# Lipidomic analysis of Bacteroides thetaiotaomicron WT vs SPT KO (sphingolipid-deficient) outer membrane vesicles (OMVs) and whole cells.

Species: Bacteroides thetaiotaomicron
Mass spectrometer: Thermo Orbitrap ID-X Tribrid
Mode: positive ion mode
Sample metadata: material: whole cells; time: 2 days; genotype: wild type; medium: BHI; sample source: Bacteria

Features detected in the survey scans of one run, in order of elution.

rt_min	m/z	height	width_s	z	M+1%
11.70	1268.905	4.5e5	12	1	75
11.70	1235.902	9.5e4	8	1	53
11.70	719.411	8.7e4	11	-	-
11.70	787.397	7.8e4	3	-	-
11.71	1260.939	1.8e5	9	1	36
11.72	1253.943	4.7e5	12	1	40
11.72	653.929	4.6e5	11	2	75
11.72	1291.890	1.3e5	9	1	37
11.72	590.826	8.8e4	60	-	-
11.73	1259.937	2.1e5	10	-	-
11.73	877.684	1.6e5	3	1	59
11.73	872.728	1.5e5	4	1	74
11.74	782.755	7.9e4	31	-	-
11.75	1290.886	1.5e5	11	-	-
11.75	636.461	9.8e4	13	-	-
11.75	853.726	1.2e5	7	1	68
11.75	848.771	1.1e5	8	1	66
11.75	1257.977	9.2e4	7	-	-
11.75	718.909	9.0e4	9	-	-
11.76	1289.000	9.5e4	10	-	-
11.78	1256.973	1.0e5	9	-	-
11.78	842.729	7.7e4	3	-	-
11.78	720.784	7.4e4	16	-	-
11.79	874.786	1.9e5	5	1	56
11.79	879.742	2.0e5	3	1	66
11.79	836.771	1.1e5	5	1	70
11.80	841.726	1.1e5	5	-	-
11.80	860.610	1.0e5	54	-	-
11.80	663.977	8.1e4	9	-	-
11.80	1290.003	7.9e4	7	-	-
11.80	1400.316	8.7e4	33	1	71
11.82	779.874	7.6e4	15	-	-
11.82	1243.412	7.4e4	7	-	-
11.83	1242.910	1.1e5	9	-	-
11.83	905.582	7.4e4	26	-	-
11.84	824.771	3.4e5	3	1	52
11.84	829.726	2.7e5	3	1	58
11.84	698.385	7.4e4	11	2	100
11.85	646.908	2.2e5	11	-	-
11.85	669.910	1.1e5	9	2	45
11.85	1235.386	9.2e4	9	-	-
11.85	1311.811	8.3e4	9	1	73
11.86	711.385	1.3e5	14	2	99
11.86	766.373	8.2e4	7	2	94
11.86	232.928	8.1e4	17	-	-
11.86	1279.881	1.0e5	10	1	61
11.87	627.432	3.2e5	12	1	33
11.87	900.802	2.2e5	3	1	74
11.87	1249.918	2.0e5	12	-	-
11.87	905.757	1.8e5	3	1	70
11.87	656.409	9.9e4	9	2	100
11.87	763.420	8.4e4	12	-	-
11.88	1350.373	4.7e5	10	1	128
11.88	1366.872	1.4e5	13	-	-
11.88	760.412	1.0e5	15	-	-
11.88	647.409	8.9e4	10	-	-
11.88	1235.947	1.5e5	11	1	29
11.88	779.373	1.1e5	11	-	-
11.88	1260.407	8.8e4	8	1	88
11.88	1260.876	8.1e4	14	-	-
11.89	1275.839	2.5e5	11	1	72
11.89	669.409	1.2e5	10	-	-
11.89	800.367	7.7e4	5	-	-
11.90	1337.810	1.4e5	10	1	76
11.90	1250.921	9.6e4	7	-	-
11.90	1279.380	9.0e4	5	-	-
11.90	1354.371	3.8e5	10	1	60
11.90	1264.449	1.7e5	12	-	-
11.90	1259.874	1.3e5	10	-	-
11.90	1260.909	9.8e4	11	-	-
11.91	646.406	2.7e5	12	-	-
11.91	1248.986	8.8e4	19	-	-
11.91	781.406	8.7e4	16	2	67
11.91	827.897	8.4e4	15	-	-
11.91	1272.401	7.5e4	6	-	-
11.92	1250.419	1.6e5	10	1	28
11.92	670.940	8.1e4	10	-	-
11.93	850.786	1.9e5	4	1	59
11.93	855.742	1.7e5	3	1	60
11.93	759.910	1.2e5	14	-	-
11.93	662.442	1.1e5	10	-	-
11.93	1240.902	8.9e4	9	-	-
11.93	1269.393	7.9e4	9	-	-
11.93	627.934	2.7e5	10	-	-
11.93	1304.902	2.6e5	12	1	91
11.93	1284.926	2.6e5	14	1	42
11.93	1249.415	1.2e5	12	-	-
11.93	793.904	1.2e5	12	2	103
11.93	1269.965	1.1e5	12	-	-
11.93	1280.384	1.0e5	9	-	-
11.93	1265.451	9.1e4	13	-	-
11.93	1305.404	8.4e4	9	-	-
11.93	745.379	7.4e4	13	-	-
11.94	725.916	1.9e5	13	2	76
11.94	1289.939	1.2e5	13	-	-
11.94	713.418	8.4e4	14	-	-
11.94	828.399	8.1e4	10	-	-
11.95	1367.877	1.0e5	17	-	-
11.95	858.883	8.6e4	12	-	-
11.95	825.391	7.4e4	16	-	-
11.95	762.919	1.1e5	10	-	-
11.96	661.940	3.1e5	14	-	-
11.96	780.904	1.1e5	13	-	-
11.96	1275.439	9.8e4	13	-	-
11.96	1283.424	9.4e4	6	1	56
11.97	1264.950	1.5e5	10	1	42
11.97	1372.889	8.9e4	14	-	-
11.97	643.468	2.2e5	13	-	-
11.97	1288.937	1.3e5	13	-	-
11.98	663.946	9.9e4	8	-	-
11.98	1340.875	8.6e4	15	-	-
11.98	1294.916	7.4e4	14	-	-
11.99	838.786	1.1e5	5	1	58
11.99	1306.908	1.0e5	12	-	-
11.99	843.742	8.1e4	5	-	-
11.99	844.745	7.5e4	3	-	-
12.01	881.757	2.8e5	3	1	50
12.01	876.802	2.7e5	3	1	65
12.01	712.917	1.1e5	14	-	-
12.05	1257.428	9.3e4	9	-	-
12.06	1271.457	8.5e4	14	-	-
12.08	1054.297	3.2e5	3	1	86
12.08	1275.897	7.7e4	10	-	-
12.09	786.380	1.2e5	17	-	-
12.09	1257.928	8.0e4	4	-	-
12.10	773.381	7.7e4	5	-	-
12.10	1249.905	7.4e4	9	-	-
12.10	902.817	5.0e5	3	1	53
12.10	907.772	2.3e5	3	1	64
12.11	1293.977	3.4e5	4	1	69
12.11	911.739	1.6e5	3	1	85
12.11	876.620	1.1e5	3	-	-
12.11	1291.862	9.1e4	9	-	-
12.11	1075.813	9.0e4	3	-	-
12.11	951.655	7.9e4	2	1	71
12.12	1351.825	1.7e5	12	1	71
12.12	937.638	1.3e5	3	1	71
12.12	1273.889	1.2e5	10	1	70
12.12	705.393	8.7e4	9	-	-
12.12	759.395	8.0e4	9	-	-
12.12	1285.413	7.8e4	5	1	91
12.13	634.440	4.1e5	13	-	-
12.13	1269.879	2.8e5	13	1	37
12.13	1274.924	1.1e5	11	-	-
12.13	752.387	9.2e4	15	-	-
12.13	653.414	2.9e5	13	1	42
12.13	1289.855	2.4e5	12	-	-
12.13	718.894	1.6e5	6	-	-
12.13	1293.897	1.5e5	7	-	-
12.13	786.882	8.5e4	15	-	-
12.13	773.882	7.6e4	6	-	-
12.14	663.417	1.1e5	11	2	67
12.14	677.948	1.1e5	15	1	36
12.14	1263.002	9.5e4	29	-	-
12.14	1305.390	8.3e4	11	-	-
12.15	634.942	2.8e5	10	-	-
12.15	1263.431	1.5e5	13	2	148
12.15	1357.842	8.3e4	12	-	-
12.15	752.888	7.5e4	7	-	-
12.15	1283.407	1.1e5	4	-	-
12.15	1283.980	1.0e5	16	-	-
12.16	1290.859	2.1e5	12	-	-
12.17	852.802	2.3e5	4	1	57
12.17	653.915	2.2e5	14	-	-
12.17	676.416	1.5e5	12	-	-
12.17	718.393	1.5e5	14	-	-
12.17	857.757	1.4e5	3	1	62
12.17	820.374	9.7e4	10	-	-
12.17	1294.400	9.2e4	12	-	-
12.17	1274.422	8.7e4	10	-	-
12.17	793.389	7.6e4	6	-	-
12.17	1304.386	7.4e4	10	-	-
12.17	817.366	7.4e4	10	2	79
12.17	1264.435	2.0e5	10	-	-
12.17	1278.965	1.4e5	15	-	-
12.17	801.414	1.1e5	21	-	-
12.17	1325.827	8.9e4	10	-	-
12.17	1448.876	8.5e4	10	-	-
12.18	1318.918	2.7e5	17	-	-
12.18	1300.446	1.1e5	9	2	90
12.18	769.927	9.8e4	22	-	-
12.18	1277.018	9.4e4	33	-	-
12.18	1386.905	8.2e4	19	-	-
12.18	852.891	8.0e4	19	2	78
12.18	1302.381	7.5e4	7	-	-
12.19	767.420	1.3e5	9	-	-
12.19	787.912	1.3e5	17	2	82
12.19	635.443	1.2e5	12	-	-
12.19	678.450	8.3e4	14	-	-
12.20	1282.977	3.0e5	17	-	-
12.20	1298.942	2.8e5	18	-	-
12.20	1249.962	1.3e5	14	-	-
12.20	733.927	1.2e5	14	-	-
12.20	719.925	1.1e5	15	-	-
12.20	1297.438	9.1e4	12	1	67
12.20	832.399	8.4e4	17	-	-
12.20	1293.395	7.9e4	13	-	-
12.20	819.399	7.6e4	14	-	-
12.21	800.912	1.5e5	14	-	-
12.21	1381.893	1.2e5	15	-	-
12.21	834.905	1.2e5	12	-	-
12.21	676.918	1.1e5	13	-	-
12.21	770.428	1.1e5	13	-	-
12.21	1289.455	1.0e5	13	1	55
12.21	1302.952	1.1e5	16	1	118
12.23	1319.420	9.4e4	6	2	254
12.23	818.897	8.7e4	7	-	-
12.23	886.885	7.6e4	7	-	-
12.23	766.918	1.4e5	16	-	-
12.23	831.897	1.1e5	17	-	-
12.23	1308.429	1.1e5	13	2	82
12.23	670.954	1.0e5	12	2	88
12.24	878.818	9.0e4	5	-	-
12.24	1380.888	1.7e5	17	-	-
12.24	1299.945	1.4e5	14	-	-
12.25	732.924	2.3e5	18	2	84
12.25	1279.468	1.2e5	7	-	-
12.26	650.476	2.5e5	17	-	-
12.26	669.450	1.2e5	17	-	-
12.26	883.773	9.2e4	3	-	-
12.26	668.948	3.7e5	18	-	-
12.27	1288.953	8.3e4	3	-	-
12.27	232.928	8.1e4	14	-	-
12.28	1278.464	2.0e5	15	-	-
12.28	1320.924	9.9e4	18	-	-
12.28	865.891	9.8e4	18	-	-
12.28	720.426	8.9e4	18	-	-
12.28	835.407	8.7e4	17	-	-
12.28	899.884	7.7e4	19	-	-
12.31	866.393	9.8e4	5	-	-
12.32	945.746	9.5e4	3	1	75
12.32	720.784	7.4e4	31	-	-
12.34	282.204	2.2e5	277	-	-
12.34	1499.411	2.2e5	17	-	-
12.35	904.833	9.9e4	4	1	73
12.35	909.789	8.7e4	3	1	67
12.39	232.928	8.6e4	6	-	-
12.41	1498.410	1.7e5	15	-	-
12.41	1270.439	7.4e4	12	2	143
12.42	661.425	9.9e4	16	-	-
12.43	1245.948	4.9e5	16	-	-
12.43	642.451	1.2e5	11	-	-
12.43	232.928	9.0e4	3	-	-
12.43	1282.892	5.2e5	17	-	-
12.43	683.424	1.3e5	10	-	-
12.43	827.382	1.0e5	8	-	-
12.45	1303.870	1.8e5	15	-	-
12.46	641.448	3.2e5	14	2	76
12.46	660.923	2.1e5	15	-	-
12.46	1262.975	3.8e5	18	1	34
12.46	1366.846	1.0e5	16	-	-
12.47	1283.895	1.9e5	16	1	39
12.47	725.902	1.4e5	13	2	44
12.47	1277.447	1.3e5	9	-	-
12.47	1288.941	9.7e4	8	-	-
12.47	727.434	8.6e4	17	-	-
12.48	684.956	7.8e4	10	-	-
12.48	793.388	1.3e5	14	-	-
12.48	1394.904	1.3e5	18	-	-
12.48	839.406	1.1e5	20	-	-
12.48	780.388	9.7e4	9	-	-
12.48	842.415	9.0e4	10	-	-
12.48	1317.972	7.6e4	16	-	-
12.48	1287.905	7.5e4	14	-	-
12.49	1266.927	4.8e5	19	1	44
12.49	660.421	2.9e5	16	-	-
12.49	657.484	2.2e5	18	-	-
12.49	1277.949	1.5e5	11	-	-
12.49	726.933	9.7e4	14	-	-
12.49	824.374	7.5e4	14	-	-
12.50	739.932	2.0e5	19	-	-
12.50	725.401	1.7e5	14	-	-
12.50	1313.960	8.6e4	17	-	-
12.50	670.425	8.4e4	15	2	106
12.50	814.927	7.8e4	9	-	-
12.50	759.394	7.4e4	14	2	90
12.50	1311.955	5.1e5	18	-	-
12.50	885.789	1.9e5	3	1	55
12.50	1304.875	1.4e5	12	-	-
12.50	841.913	1.0e5	18	-	-
12.50	793.890	8.4e4	11	-	-
12.51	880.834	2.3e5	3	1	64
12.51	1333.436	7.6e4	7	2	223
12.52	1332.933	2.1e5	13	1	83
12.52	1365.841	1.2e5	14	-	-
12.52	776.934	8.9e4	16	-	-
12.52	859.899	8.7e4	15	2	60
12.52	794.920	9.9e4	22	-	-
12.52	232.928	9.6e4	7	-	-
12.54	1292.480	1.2e5	14	-	-
12.54	873.400	7.8e4	16	-	-
12.54	1310.951	5.3e5	20	-	-
12.54	773.926	1.4e5	17	2	72
12.54	683.926	1.0e5	15	-	-
12.54	777.436	9.5e4	7	-	-
12.55	675.956	3.0e5	17	-	-
12.55	1296.993	2.3e5	19	1	37
12.55	1312.958	2.2e5	19	-	-
12.55	740.434	2.0e5	19	-	-
12.55	676.457	9.9e4	17	-	-
12.55	1316.968	8.3e4	19	-	-
12.56	872.898	8.0e4	20	-	-
12.56	827.884	7.4e4	16	-	-
12.56	829.416	8.9e4	9	-	-
12.56	781.435	7.5e4	14	-	-
12.56	1291.035	7.4e4	22	-	-
12.57	1295.990	5.3e5	19	-	-
12.58	807.920	1.5e5	18	2	82
12.58	1334.940	7.6e4	17	-	-
12.59	1395.908	1.2e5	17	-	-
12.59	740.935	1.1e5	13	-	-
12.59	232.928	1.1e5	3	-	-
12.59	1293.482	7.4e4	14	-	-
12.60	838.905	1.0e5	6	-	-
12.60	1291.978	8.4e4	19	1	113
12.60	875.907	7.7e4	11	-	-
12.61	825.906	7.6e4	8	2	82
12.62	1128.316	2.3e5	4	1	108
12.62	677.961	8.2e4	16	-	-
12.66	232.928	9.3e4	6	-	-
12.68	859.606	1.5e5	35	-	-
12.71	232.928	1.2e5	5	-	-
12.76	316.953	8.4e4	66	-	-
12.76	943.780	7.4e4	4	-	-
12.77	270.921	2.2e5	288	-	-
12.78	980.800	9.8e4	3	1	63
12.79	1362.039	3.4e5	5	1	95
12.79	1005.701	1.0e5	3	1	74
12.79	979.801	7.8e4	2	-	-
12.79	921.749	5.0e5	4	-	-
12.84	732.910	8.3e4	27	-	-
12.84	1279.939	2.9e5	19	-	-
12.86	732.408	1.0e5	14	-	-
12.86	780.934	8.3e4	10	-	-
12.87	1296.907	2.1e5	19	-	-
12.87	256.965	1.9e5	134	-	-
12.87	232.928	1.2e5	7	-	-
12.87	747.442	1.1e5	19	-	-
12.88	1274.983	4.7e5	19	1	82
12.88	908.864	1.3e5	4	1	65
12.88	681.961	3.7e5	19	-	-
12.88	648.957	1.4e5	17	-	-
12.89	1297.910	8.4e4	18	-	-
12.89	690.432	7.7e4	18	-	-
12.90	1280.942	2.2e5	18	1	46
12.90	232.928	9.7e4	2	-	-
12.90	913.820	9.0e4	7	1	69
12.91	682.463	3.0e5	20	1	16
12.91	1310.005	2.1e5	17	1	38
12.91	1290.030	1.3e5	21	-	-
12.92	1295.904	2.7e5	22	-	-
12.92	1324.967	2.2e5	19	-	-
12.92	746.940	1.3e5	10	1	45
12.92	815.429	7.4e4	40	-	-
12.93	648.456	1.8e5	19	-	-
12.93	801.928	8.0e4	4	-	-
12.93	1326.973	7.7e4	19	-	-
12.94	664.492	1.0e5	17	-	-
12.95	682.964	1.3e5	17	-	-
12.95	1325.970	1.9e5	18	-	-
12.95	667.429	1.5e5	21	2	76
12.96	232.928	1.3e5	4	-	-
12.96	511.856	7.9e4	5	-	-
12.97	1309.002	2.5e5	19	-	-
12.97	1346.949	7.8e4	19	-	-
12.98	468.926	7.4e4	66	-	-
12.99	663.991	2.6e5	20	-	-
13.01	232.928	1.3e5	3	-	-
13.02	879.906	7.8e4	10	-	-
13.03	685.436	1.1e5	71	-	-
13.04	859.606	1.8e5	64	-	-
13.05	232.928	1.3e5	3	-	-
13.15	644.802	8.2e4	6	-	-
13.16	232.928	1.4e5	6	-	-
13.17	536.854	1.6e5	54	-	-
13.21	284.937	9.2e4	63	-	-
13.23	232.928	1.5e5	5	-	-
13.23	392.940	1.3e5	61	-	-
13.25	522.839	2.0e5	78	-	-
13.25	1204.334	1.6e5	4	1	71
13.25	1202.334	1.5e5	5	-	-
13.25	338.909	2.2e5	301	-	-
13.25	232.928	1.6e5	2	-	-
13.25	248.966	1.2e5	96	-	-
13.26	443.869	1.1e5	71	-	-
13.27	1203.335	1.5e5	5	-	-
13.27	482.882	1.4e5	71	-	-
13.29	468.867	2.8e5	94	-	-
13.31	232.928	1.7e5	4	-	-
13.33	256.906	2.3e5	297	-	-
13.34	234.950	2.1e5	85	-	-
13.34	544.853	1.4e5	63	-	-
13.34	728.783	1.4e5	50	-	-
13.35	404.933	8.3e4	27	-	-
13.35	332.316	7.6e4	124	-	-
13.37	469.329	1.1e5	61	-	-
13.38	598.825	1.9e5	58	-	-
13.38	569.433	8.7e4	63	-	-
13.38	858.741	1.0e5	18	-	-
13.39	646.838	8.1e4	39	-	-
